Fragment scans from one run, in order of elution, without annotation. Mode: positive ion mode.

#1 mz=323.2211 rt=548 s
91.0542 42
105.0698 40
119.0855 43
121.1011 64
133.1011 100
135.1167 45
147.1167 75
213.1637 90
231.1743 81
323.2213 47

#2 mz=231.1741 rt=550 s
91.0542 12
105.0699 23
119.0856 12
131.0856 16
133.1012 25
145.1012 14
147.1168 33
171.1168 13
213.1638 55
231.1745 100

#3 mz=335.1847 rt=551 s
83.0855 9
93.0699 23
95.0491 22
95.0855 15
97.0649 12
111.0805 50
125.0961 9
139.0754 100
171.1018 34
335.1830 9

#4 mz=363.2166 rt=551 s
101.0597 11
129.0546 60
159.1169 11
215.1069 12
271.1690 9
275.1276 11
313.1783 7
331.1901 21
345.2062 8
363.2169 100

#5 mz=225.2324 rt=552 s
84.0809 14
86.0965 10
138.1277 13
140.1433 27
154.1591 74
157.1701 8
208.2060 14
225.2327 100

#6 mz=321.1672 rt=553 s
81.0700 11
109.0648 11
109.1012 10
119.0856 8
131.0852 7
145.1012 9
173.0962 6
229.1230 7
289.1429 7
321.1673 100

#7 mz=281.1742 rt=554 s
95.0854 12
107.0856 16
137.0597 100
137.0961 12
185.1325 12
203.1434 16
221.1170 11
221.1528 12
249.1483 37
267.1587 38

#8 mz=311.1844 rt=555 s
111.0440 6
121.1013 7
153.0549 9
191.1066 9
201.1640 5
209.1173 100
219.1025 5
237.1120 82
255.1227 15
293.1765 7

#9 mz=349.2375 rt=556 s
119.0855 43
131.0856 55
133.1014 47
145.1010 51
159.1171 46
173.1327 56
215.1797 100
229.1950 54
239.1792 68
257.1898 90

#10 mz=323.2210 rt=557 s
91.0542 38
105.0698 35
119.0855 38
121.1011 49
131.0855 34
133.1011 100
147.1167 71
213.1637 88
231.1743 84
323.2213 42

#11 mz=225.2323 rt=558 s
84.0808 13
86.0965 12
138.1277 14
140.1433 26
154.1590 74
157.1700 8
208.2059 15
225.2326 100

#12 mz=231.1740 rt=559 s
91.0542 11
105.0699 19
119.0856 9
131.0856 14
133.1012 24
145.1012 12
147.1168 29
171.1169 15
213.1639 51
231.1745 100

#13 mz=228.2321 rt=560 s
81.0700 10
83.0856 6
95.0855 15
97.1012 6
109.1012 6
111.1170 2
123.1170 3
163.9402 2
210.2217 4
228.2323 100

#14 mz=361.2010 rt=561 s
81.0700 10
127.0389 10
137.0961 12
151.0756 14
181.0858 11
207.1378 9
259.1327 8
269.1532 8
343.1904 7
361.2012 100

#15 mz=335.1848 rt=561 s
93.0699 33
95.0491 29
95.0856 20
105.0700 29
111.0804 62
139.0753 100
171.1019 40
197.1328 17
285.1480 19
335.1835 35

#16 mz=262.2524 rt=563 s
81.0700 17
93.0699 13
95.0855 20
105.0698 16
107.0855 23
119.0855 15
121.1011 14
124.1120 12
245.2262 9
262.2526 100

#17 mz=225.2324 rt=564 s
84.0809 12
86.0965 11
138.1277 12
140.1433 23
154.1590 69
157.1701 9
208.2060 13
225.2326 100

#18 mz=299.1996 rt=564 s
105.0699 17
107.0856 18
131.0856 20
133.1012 30
143.0854 21
157.1014 21
171.1168 29
185.1325 22
281.1892 21
299.1998 100

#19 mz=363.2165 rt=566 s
129.0546 48
157.1011 22
215.1064 23
229.1232 21
243.1384 27
271.1322 22
285.1472 23
331.1533 25
331.1906 26
363.2165 100

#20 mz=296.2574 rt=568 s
79.0544 15
81.0700 28
82.0652 16
86.0601 19
93.0699 16
95.0855 26
107.0855 16
109.1012 17
121.1011 22
278.2474 100

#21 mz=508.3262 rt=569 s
86.0965 5
104.1070 100
132.1019 22
178.1074 6
508.3268 79

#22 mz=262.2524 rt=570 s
81.0700 21
93.0699 16
95.0855 32
105.0699 15
107.0855 34
109.1012 15
119.0855 29
121.1011 23
245.2261 20
262.2527 100

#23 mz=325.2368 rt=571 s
79.0544 35
81.0700 57
93.0699 52
95.0855 43
107.0855 40
121.1012 52
135.1168 84
149.1326 56
215.1797 100
233.1901 80

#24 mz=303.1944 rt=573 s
95.0855 10
123.0804 23
133.1012 10
135.1168 8
151.0754 33
161.0962 11
179.1067 15
189.1274 12
207.1380 18
303.1946 100

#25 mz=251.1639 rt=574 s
131.0855 8
145.1012 11
173.1325 51
191.1431 9
219.1381 100

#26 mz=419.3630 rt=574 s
81.0701 12
95.0854 11
105.0700 69
117.0698 30
131.0855 39
143.0862 12
145.1011 14
355.2997 12
384.3263 100
401.3525 19

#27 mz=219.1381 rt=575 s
117.0700 28
131.0855 55
141.0697 18
145.0648 57
145.1012 37
159.0805 100
159.1170 26
173.1326 61
187.0751 31
219.1381 96

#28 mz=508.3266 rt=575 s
86.0965 4
104.1070 100
132.1019 19
508.3271 68

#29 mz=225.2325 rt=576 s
84.0809 14
86.0966 10
119.0855 6
138.1278 13
140.1432 27
154.1590 79
157.1703 7
165.0916 5
208.2061 17
225.2327 100

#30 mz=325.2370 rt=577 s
79.0544 34
81.0700 49
93.0699 52
95.0856 34
107.0855 35
121.1012 55
135.1168 89
149.1326 55
215.1797 100
233.1900 89

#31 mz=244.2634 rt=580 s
83.0857 12
97.1013 9
226.2532 100
244.2635 14

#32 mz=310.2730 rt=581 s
81.0700 100
86.0601 56
93.0699 20
95.0855 53
109.1012 28
121.1012 18
135.1169 19
145.1011 20
274.2524 18
292.2631 66

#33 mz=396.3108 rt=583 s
85.1012 9
109.0049 6
126.0314 14
164.0472 16
165.0311 5
182.0578 15
318.2790 7
360.2894 5
378.2744 100
396.3113 30

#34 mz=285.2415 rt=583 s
81.0700 16
83.0856 7
85.1012 20
95.0855 27
97.1012 7
109.1012 15
123.1167 7
211.2056 8
229.2161 10
285.2419 100

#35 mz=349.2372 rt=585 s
131.0856 43
133.1010 40
145.1013 45
159.1169 43
173.1326 54
215.1797 100
229.1950 46
239.1795 70
257.1900 98
349.2350 43

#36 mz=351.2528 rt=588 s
105.0699 38
119.0856 38
121.1012 42
133.1012 40
147.1169 39
161.1326 77
175.1482 53
241.1952 84
259.2055 100
351.2531 84

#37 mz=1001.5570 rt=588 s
98.9841 7
117.0546 100
155.0103 9
173.0210 6
197.0209 5
253.0470 16
311.2572 9
329.2684 60

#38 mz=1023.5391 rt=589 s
117.0546 25
139.0366 4
176.9922 6
195.0029 57
311.2574 9
369.2611 5
523.2643 100

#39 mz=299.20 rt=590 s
119.0855 54
131.0855 37
143.0857 40
145.1013 37
157.1013 41
171.1170 67
189.1275 37
197.1326 35
199.1483 34
299.2001 100

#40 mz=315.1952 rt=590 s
79.0544 54
81.0701 69
91.0542 75
93.0700 55
107.0856 57
109.0647 48
119.0855 79
131.0857 55
147.0805 78
315.1953 100

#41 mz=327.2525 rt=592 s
81.0700 78
95.0855 100
109.1013 49
121.1012 45
133.1012 42
135.1169 40
161.1326 31
217.1953 100
235.2057 57
309.2420 31

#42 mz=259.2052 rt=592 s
105.0696 42
143.0861 25
145.1013 26
171.1167 28
175.1473 31
185.1327 34
199.1123 23
199.1482 32
241.1953 57
259.2064 100

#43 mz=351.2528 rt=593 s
105.0699 46
119.0858 39
121.1013 40
133.1010 39
147.1167 46
161.1327 70
175.1483 51
241.1952 68
259.2055 100
351.2536 54

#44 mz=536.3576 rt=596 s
86.0965 5
104.1070 100
132.1019 20
536.3583 75

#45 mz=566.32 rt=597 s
86.0966 35
93.0699 6
95.0854 5
104.1070 60
124.9998 7
146.9818 47
184.0734 100
383.2565 12
507.2484 66
566.3210 17

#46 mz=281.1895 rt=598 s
105.0700 45
119.0856 60
133.1012 31
143.0856 45
156.0935 26
157.1013 36
159.0806 34
171.1169 53
197.1322 33
281.1898 100

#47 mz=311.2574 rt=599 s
81.0700 28
83.0856 26
93.0699 15
95.0855 26
97.1012 20
107.0856 12
109.1012 12
121.1012 22
135.1168 17
311.2574 100

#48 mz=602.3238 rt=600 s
80.0497 20
97.0649 29
132.0812 10
133.0887 17
168.1025 10
208.0889 92
296.1411 12
359.2224 13
584.3154 46
602.3275 100

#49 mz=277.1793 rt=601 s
137.0597 13
147.0441 76
165.0547 100
203.1066 21
221.1174 46
245.1536 6
259.1695 6
277.1795 7

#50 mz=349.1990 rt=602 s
107.0853 27
119.0856 31
131.0858 31
133.1013 26
143.0858 26
171.1169 31
173.1318 26
197.1329 27
317.1748 28
349.1979 100

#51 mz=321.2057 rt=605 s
95.0855 13
99.0441 15
155.1068 24
165.0912 34
191.1435 20
219.1382 49
261.1481 13
263.1638 16
289.1796 23
321.2057 100

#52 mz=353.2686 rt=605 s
81.0701 66
93.0699 47
95.0856 79
107.0855 46
109.1011 44
121.1014 50
135.1164 47
173.1329 41
243.2103 48
261.2208 100

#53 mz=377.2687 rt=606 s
81.0700 43
119.0855 46
131.0854 41
133.1012 42
145.1011 38
159.1172 39
201.1638 39
267.2106 76
285.2210 100
377.2708 82

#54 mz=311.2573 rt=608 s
81.0701 27
83.0857 24
93.0700 12
95.0855 25
97.1012 19
107.0855 10
109.1013 10
121.1011 20
135.1169 15
311.2574 100

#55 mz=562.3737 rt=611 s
86.0965 5
104.1070 100
132.1019 20
184.0735 5
562.3742 68

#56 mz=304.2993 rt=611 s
80.0496 2
91.0543 41
212.2373 22
304.2994 100

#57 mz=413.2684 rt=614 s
95.0490 69
107.0854 70
123.0807 79
133.1009 70
151.0757 100
161.0959 58
187.1116 95
205.1223 98
207.1384 97
381.2451 80

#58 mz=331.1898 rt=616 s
93.0700 50
105.0699 48
107.0855 52
121.1012 93
131.0855 51
149.0962 53
191.1066 74
215.1069 68
271.1688 100
331.1885 75

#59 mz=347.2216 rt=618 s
91.0542 54
105.0701 49
109.0648 50
119.0855 53
149.0597 79
157.1011 57
171.1165 54
287.2007 54
297.1839 60
347.2211 100

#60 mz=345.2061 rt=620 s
81.0700 43
107.0492 66
109.0649 63
121.0651 57
169.1013 42
181.0859 39
187.1118 42
229.1224 39
313.1790 58
345.2051 100

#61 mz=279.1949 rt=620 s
131.0855 4
145.1012 23
159.1170 21
191.1067 15
201.1638 26
205.1225 8
219.1744 6
247.1693 100

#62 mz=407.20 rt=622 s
233.1145 9
247.1302 26
371.2198 100
407.1949 44

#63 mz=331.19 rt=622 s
131.0856 11
143.0857 10
145.1009 10
149.0598 36
171.1171 9
177.0909 9
191.1066 12
271.1690 100
299.2006 10
331.1891 17

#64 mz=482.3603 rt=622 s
86.0965 10
104.1070 100
124.9998 6
184.0734 14
482.3606 18

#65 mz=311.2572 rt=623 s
81.0700 10
83.0857 51
85.1013 7
93.0699 7
95.0855 9
97.1012 45
111.1169 15
121.1012 10
135.1168 8
311.2575 100

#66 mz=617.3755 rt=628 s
119.0834 18
145.0988 16
157.0988 21
165.0886 23
171.1143 17
183.1170 16
203.1433 23
221.1514 33
525.3132 100
617.3774 62

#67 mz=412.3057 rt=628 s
91.0542 45
93.0700 28
105.0700 26
117.0699 66
119.0856 33
131.0856 36
133.1012 56
161.0963 100
183.1171 27
201.1272 26

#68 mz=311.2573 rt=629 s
81.0701 12
83.0857 46
93.0700 8
95.0855 11
97.1013 45
111.1169 12
121.1012 9
135.1169 10
241.1229 14
311.2576 100

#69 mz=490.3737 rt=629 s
104.1070 100
132.1020 19
490.3741 87

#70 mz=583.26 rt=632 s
105.0699 5
145.1015 5
451.2132 7
491.3427 11
495.2755 8
503.2441 15
521.2568 5
539.2656 100
565.2464 6

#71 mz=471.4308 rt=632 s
81.0701 8
95.0855 7
112.9999 8
114.0914 52
131.1180 42
143.1178 6
199.1808 6
359.2575 7
403.3681 18
471.4309 100

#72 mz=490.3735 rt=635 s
104.1071 94
132.1019 19
490.3736 100

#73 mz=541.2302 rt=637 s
74.9998 7
135.0208 52
176.9925 29
195.0030 100
293.0393 8
311.2574 15
329.2234 9
487.2435 31
505.2537 28
541.2254 47

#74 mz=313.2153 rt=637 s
81.0700 29
129.0699 45
143.0857 39
157.1015 38
171.1167 29
183.1169 30
197.1328 29
263.1792 34
281.1891 50
313.2159 100

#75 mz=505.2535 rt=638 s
83.0856 8
97.1013 7
176.9924 45
195.0030 95
311.2574 39
351.2509 6
413.2065 18
431.2170 5
487.2428 12
505.2538 100

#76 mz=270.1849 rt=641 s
178.0877 4
212.1435 16
214.1592 100
228.2330 15
229.2358 98
270.1852 53

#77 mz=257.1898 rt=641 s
105.0699 22
123.0805 23
131.0856 50
133.1012 39
135.1168 44
145.1012 37
161.1326 19
173.1326 100
215.1797 25
257.1899 56

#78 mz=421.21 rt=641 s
233.1150 53
287.1613 11
349.1776 31
385.1550 7
385.2356 100

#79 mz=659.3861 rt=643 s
119.0827 19
145.0981 15
157.0981 21
165.0878 19
171.1135 18
173.1293 18
203.1396 21
221.1504 23
567.3239 100
659.3881 37

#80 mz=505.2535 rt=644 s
83.0857 7
97.1012 8
176.9925 38
195.0030 87
311.2575 35
351.2500 5
413.2065 18
431.2175 4
487.2431 11
505.2538 100

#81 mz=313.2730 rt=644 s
81.0700 19
83.0857 13
85.1013 22
95.0856 27
97.1012 9
109.1013 15
123.1168 6
239.2370 4
257.2473 9
313.2732 100

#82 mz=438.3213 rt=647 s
95.0855 34
107.0855 27
161.1327 35
283.2418 32
318.2787 42
343.2630 38
378.3011 38
402.3004 57
420.3112 100
438.3221 58

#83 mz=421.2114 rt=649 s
247.1304 28
353.2089 6
385.2355 100
421.2058 24

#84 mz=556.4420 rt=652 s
85.1013 14
87.0443 6
89.0598 100
117.0909 7
133.0860 54
144.0652 23
177.1122 22
257.2478 10
301.2735 7
539.4134 8

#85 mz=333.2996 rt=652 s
85.1013 70
89.0598 100
107.0703 6
119.0856 6
133.0859 21
147.1170 6
151.0966 61
255.2101 6
273.2209 8
301.2152 7

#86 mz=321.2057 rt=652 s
97.1012 18
107.0855 28
125.0962 42
135.0806 22
151.1120 17
153.0911 16
163.0755 100
203.1277 44
233.1534 23
289.1797 69

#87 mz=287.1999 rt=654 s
95.0856 8
107.0855 6
123.0804 15
135.0804 7
135.1169 9
145.1012 5
163.1118 9
181.1224 13
191.1431 44
287.2002 100

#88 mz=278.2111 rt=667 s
151.0627 20
166.0863 72
278.2112 100

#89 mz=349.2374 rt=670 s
135.1168 38
153.1274 27
163.0755 77
175.1121 17
191.1070 18
231.1596 37
261.1845 37
289.2153 14
317.2110 100
349.2374 21

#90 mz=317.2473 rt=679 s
81.0701 21
91.0542 19
109.1012 17
119.0856 20
121.1013 23
133.1011 25
161.1329 21
267.2106 19
285.2213 25
317.2473 100

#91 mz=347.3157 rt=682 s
85.1013 18
89.0597 100
107.0700 5
133.0859 16
151.0967 24

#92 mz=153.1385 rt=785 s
88.0043 1
89.0020 14
98.0073 8
100.0143 2
101.0112 3
112.0179 3
117.9595 5
135.9701 3
140.9755 2
153.1387 100

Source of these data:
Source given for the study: environmental samples
Mass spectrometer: Q Exactive
Extract: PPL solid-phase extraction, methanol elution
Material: seawater dissolved organic matter
Latitude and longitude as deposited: 34.85 N, 121.56 W
Method: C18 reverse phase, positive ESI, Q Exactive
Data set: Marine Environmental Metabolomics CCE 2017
